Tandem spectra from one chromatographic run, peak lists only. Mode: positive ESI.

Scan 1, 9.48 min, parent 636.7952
634.4156	100
634.0781	96
447.2933	77
634.7485	69
505.3359	51
389.2526	50
563.3764	48
117.0949	45
175.1367	43
635.0847	38

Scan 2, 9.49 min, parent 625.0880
625.0834	100
447.2921	17
389.2533	11
505.3352	10
621.4199	9
117.0957	9
563.3762	7
622.0306	7
133.0894	6
609.3813	6

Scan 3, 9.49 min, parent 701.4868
698.4538	100
117.0949	73
175.1358	56
698.9556	51
133.0901	47
699.4591	40
157.1264	29
115.0791	29
447.2938	27
99.0848	26

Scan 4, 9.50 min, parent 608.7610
447.2929	100
117.0945	84
505.3346	84
389.2520	83
563.3754	83
175.1368	49
391.2342	48
233.1752	44
313.2018	43
565.3509	41

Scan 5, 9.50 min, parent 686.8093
117.0948	100
133.0898	80
685.2130	72
175.1369	70
233.1783	57
684.9582	54
99.0852	54
683.4452	51
683.7803	49
177.1139	48

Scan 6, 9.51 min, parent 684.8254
117.0946	100
175.1362	83
133.0905	76
177.1154	62
233.1778	56
115.0792	44
682.7774	37
505.3318	34
419.2617	34
447.2928	34

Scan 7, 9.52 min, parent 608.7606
447.2943	100
389.2513	83
505.3368	61
117.0956	59
563.3762	54
175.1357	49
391.2348	32
333.1913	31
331.2108	29
565.3566	28

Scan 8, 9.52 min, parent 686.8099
117.0954	100
175.1358	92
685.2130	71
133.0900	62
389.2494	57
563.3715	56
99.0856	55
684.9616	54
157.1273	50
683.4460	50

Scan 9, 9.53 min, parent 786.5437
786.5427	100
505.3365	11
447.2943	11
563.3771	9
621.4202	8
117.0952	8
389.2537	8
679.4615	8
175.1372	6
186.1279	5

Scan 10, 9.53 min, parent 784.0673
781.1850	100
780.8513	86
781.5192	79
505.3361	62
447.2944	60
117.0954	60
175.1365	56
563.3800	53
621.4196	51
389.2535	46

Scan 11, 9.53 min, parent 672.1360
117.0952	100
175.1362	88
669.4390	76
669.1136	71
133.0904	60
87.0492	54
233.1785	53
668.7770	52
157.1263	51
115.0806	47

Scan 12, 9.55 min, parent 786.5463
786.5426	100
447.2949	11
505.3361	10
563.3788	8
621.4188	8
117.0953	8
389.2526	8
679.4600	7
175.1367	6
737.5018	5

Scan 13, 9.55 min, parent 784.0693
781.1850	100
447.2953	78
117.0954	75
505.3367	74
175.1368	70
780.8483	69
781.5184	69
563.3781	66
621.4197	62
389.2529	58

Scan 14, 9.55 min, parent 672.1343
117.0953	100
175.1364	56
133.0901	53
669.4379	53
447.2934	52
389.2492	47
563.3764	46
505.3330	45
115.0799	43
157.1277	40

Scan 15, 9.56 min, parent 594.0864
389.2533	100
447.2947	90
505.3378	67
579.3738	59
117.0960	58
563.3762	52
405.2471	48
591.3875	45
521.3307	42
347.2056	41

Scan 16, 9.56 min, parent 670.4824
117.0950	100
175.1370	75
447.2909	67
505.3350	62
668.7793	60
389.2510	58
668.4417	57
563.3751	55
668.1083	48
133.0904	47

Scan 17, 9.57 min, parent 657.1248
117.0952	100
133.0904	60
175.1371	60
654.4329	53
654.0989	46
447.2936	41
233.1780	39
157.1255	37
477.3040	37
115.0800	36

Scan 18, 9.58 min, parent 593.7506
447.2929	100
389.2533	75
117.0964	65
505.3359	54
563.3744	52
446.2878	41
405.2488	39
313.2007	36
591.3849	34
175.1368	31

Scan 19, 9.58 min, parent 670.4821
668.4410	100
117.0954	95
668.1028	88
668.7742	80
505.3310	76
447.2903	73
175.1366	68
563.3745	67
389.2518	61
133.0898	50

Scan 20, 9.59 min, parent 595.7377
595.7341	100
389.2550	12
447.2960	12
117.0947	9
505.3350	7
563.3763	6
331.2086	6
446.2867	6
175.1384	6
579.3741	5

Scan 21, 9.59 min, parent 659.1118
659.1083	100
117.0958	10
447.2948	9
175.1365	9
389.2538	8
505.3360	7
133.0897	6
563.3774	5
177.1159	5
233.1782	5

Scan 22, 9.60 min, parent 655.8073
117.0955	100
175.1367	76
653.4207	74
505.3352	71
447.2955	69
389.2531	69
563.3777	66
653.7609	62
654.1005	58
621.4207	56

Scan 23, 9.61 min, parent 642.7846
117.0950	100
175.1364	59
639.4222	58
157.1261	52
133.0898	51
447.2942	50
639.7576	50
389.2531	49
563.3753	48
419.2631	47

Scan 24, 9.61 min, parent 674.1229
674.1181	100
447.2925	23
505.3315	17
117.0958	16
563.3742	16
389.2484	15
175.1367	12
621.4147	12
639.3912	10
349.1867	9

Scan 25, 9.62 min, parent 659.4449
659.4422	100
447.2939	15
117.0951	13
389.2542	12
563.3777	11
621.4189	11
505.3356	10
175.1371	10
653.4092	8
425.2655	7

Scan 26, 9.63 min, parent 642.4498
117.0952	100
447.2937	68
639.4226	65
175.1368	58
621.4211	52
505.3361	51
389.2515	50
157.1261	48
563.3781	42
133.0902	39

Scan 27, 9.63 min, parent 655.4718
653.4239	100
653.7631	87
447.2935	70
117.0955	57
389.2543	57
505.3344	53
563.3793	49
175.1365	47
621.4182	46
595.3671	28

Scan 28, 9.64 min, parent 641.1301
117.0948	100
447.2942	91
639.4184	74
505.3363	68
389.2530	67
175.1369	67
621.4191	53
563.3767	50
639.1651	49
233.1778	45

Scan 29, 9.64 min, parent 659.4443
659.4431	100
447.2950	20
505.3373	16
389.2534	16
117.0951	16
175.1371	13
563.3785	13
621.4197	13
363.2000	9
653.4120	8

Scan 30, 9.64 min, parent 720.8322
117.0953	100
175.1367	86
133.0896	66
99.0852	58
157.1265	55
115.0804	55
87.0497	52
177.1163	43
233.1774	42
717.4755	39

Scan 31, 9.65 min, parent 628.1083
117.0950	100
447.2930	72
505.3339	63
389.2488	62
175.1362	59
621.4196	59
563.3754	54
157.1265	48
463.2861	39
623.3984	39

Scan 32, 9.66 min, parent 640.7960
117.0950	100
447.2938	94
175.1365	82
389.2529	82
505.3362	78
621.4193	67
563.3787	63
639.0880	62
638.7524	62
609.3851	50

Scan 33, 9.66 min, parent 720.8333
117.0953	100
175.1359	81
133.0899	69
717.4677	52
87.0491	50
717.8050	47
157.1270	42
233.1773	41
99.0843	41
505.3313	40

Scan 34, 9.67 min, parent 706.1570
117.0952	100
175.1360	62
133.0893	61
703.1310	57
157.1257	46
702.8013	45
99.0855	42
233.1781	41
177.1158	41
447.2953	34

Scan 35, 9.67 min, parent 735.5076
732.1464	100
117.0955	97
175.1354	88
731.8146	82
732.4847	70
447.2921	56
679.4590	54
563.3785	53
233.1785	51
99.0850	49

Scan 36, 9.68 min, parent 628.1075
447.2945	100
389.2525	84
117.0951	80
505.3345	67
563.3765	56
175.1362	55
621.4194	52
391.2316	47
157.1259	39
623.3958	38

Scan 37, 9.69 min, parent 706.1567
117.0956	100
175.1367	57
133.0896	52
703.1285	44
702.7958	41
115.0794	40
99.0848	37
703.4677	36
233.1781	33
419.2629	32

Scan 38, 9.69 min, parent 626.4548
447.2924	100
389.2519	83
505.3349	82
117.0951	75
563.3762	71
621.4182	68
175.1369	57
623.4009	50
624.4092	48
449.2735	41

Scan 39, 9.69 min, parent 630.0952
630.0899	100
447.2942	19
389.2521	14
505.3344	13
117.0947	12
563.3771	12
621.4209	11
439.2825	10
175.1365	9
623.4005	8

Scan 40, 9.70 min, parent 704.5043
117.0953	100
702.7976	71
175.1370	68
133.0896	58
99.0855	58
702.4597	56
702.1298	49
447.2932	47
505.3339	42
157.1264	41

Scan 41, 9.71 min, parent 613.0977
447.2940	100
505.3366	73
117.0948	65
175.1364	61
389.2536	58
563.3769	52
521.3299	43
579.3732	38
313.2015	35
99.0851	34

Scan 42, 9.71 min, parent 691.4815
117.0953	100
175.1369	79
688.4565	59
133.0894	52
157.1266	50
233.1776	49
651.4311	45
447.2935	44
99.0846	42
688.1221	42

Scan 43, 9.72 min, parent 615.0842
615.0812	100
447.2947	11
389.2540	8
117.0959	7
505.3339	7
175.1359	5
579.3723	5
563.3797	5
448.2969	4
463.2881	4

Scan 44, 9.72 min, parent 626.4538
624.4116	100
624.0786	85
447.2935	73
624.7493	65
389.2534	57
117.0953	53
505.3346	52
621.4189	49
563.3796	47
623.3998	43

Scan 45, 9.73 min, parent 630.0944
630.0912	100
447.2928	20
563.3765	15
505.3370	14
389.2522	14
117.0949	11
621.4185	11
439.2797	10
175.1367	10
623.4023	10

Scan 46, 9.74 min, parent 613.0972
447.2938	100
505.3363	89
389.2542	77
117.0958	71
563.3794	60
175.1378	45
405.2480	44
446.2894	42
521.3318	42
463.2898	37

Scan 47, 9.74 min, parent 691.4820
117.0954	100
175.1364	81
133.0905	66
505.3323	63
447.2908	62
621.4173	58
157.1258	54
679.4602	52
563.3788	49
688.4578	48

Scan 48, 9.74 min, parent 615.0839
615.0826	100
447.2942	12
389.2531	8
563.3772	8
505.3381	8
117.0950	6
446.2896	5
405.2484	5
175.1372	4
579.3719	4

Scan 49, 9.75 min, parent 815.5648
815.5649	100
447.2953	11
505.3362	10
621.4215	10
563.3787	9
679.4618	9
389.2547	8
117.0953	7
737.5057	6
186.1282	6

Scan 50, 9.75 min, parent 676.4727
117.0950	100
674.2076	74
175.1365	67
674.4586	67
673.4514	60
133.0896	51
157.1266	50
673.7842	48
447.2950	46
673.9587	46

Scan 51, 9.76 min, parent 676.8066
117.0949	100
175.1365	66
447.2927	62
674.2068	55
674.4580	55
133.0900	51
673.9565	50
621.4182	47
673.4506	45
563.3772	44

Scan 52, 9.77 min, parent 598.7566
447.2943	100
389.2523	98
505.3378	91
117.0952	78
563.3772	57
593.3873	56
175.1358	53
419.2645	44
424.2764	40
477.3053	37

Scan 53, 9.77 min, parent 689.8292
687.4524	100
687.7875	89
117.0952	74
505.3336	72
688.1232	70
447.2909	63
563.3756	62
389.2520	57
621.4177	52
175.1366	49

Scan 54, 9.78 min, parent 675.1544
117.0955	100
175.1366	87
673.4499	68
673.1111	67
447.2943	65
389.2508	63
505.3355	60
157.1258	60
621.4178	55
563.3768	55

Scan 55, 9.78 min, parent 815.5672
815.5627	100
447.2930	11
813.2260	10
505.3360	10
563.3766	10
621.4203	9
389.2525	9
813.5615	8
679.4602	8
117.0956	7

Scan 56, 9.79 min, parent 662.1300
117.0952	100
447.2928	67
175.1366	63
389.2511	52
233.1783	49
505.3358	48
659.1061	46
89.0643	45
563.3746	45
99.0852	44

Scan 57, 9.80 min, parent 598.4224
447.2954	100
389.2515	88
505.3359	81
593.3881	56
117.0954	54
175.1351	52
563.3788	52
419.2633	48
424.2750	41
361.2216	36

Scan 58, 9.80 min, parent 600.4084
600.4053	100
447.2924	8
117.0944	6
505.3336	5
389.2536	4
419.2639	4
424.2764	4
175.1358	4
453.2943	4
477.3036	4

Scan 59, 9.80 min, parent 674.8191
673.1093	100
672.7758	98
117.0951	88
175.1364	81
505.3339	77
447.2946	76
389.2524	64
621.4182	64
563.3761	61
157.1257	43

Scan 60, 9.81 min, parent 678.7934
678.7892	100
447.2937	17
505.3366	15
117.0952	14
563.3759	13
389.2521	12
621.4186	11
175.1366	9
483.3048	9
454.2869	9

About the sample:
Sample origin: Mus musculus
Acquired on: impact
Treatment: uninfected control
Latitude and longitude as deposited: 32.84 N, 117.26 W
Health: healthy
Method: LC-MS C18 positive ESI, maXis Impact
Infection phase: pre
Extract: 50% methanol
Time: day 0 post-infection
Material: feces
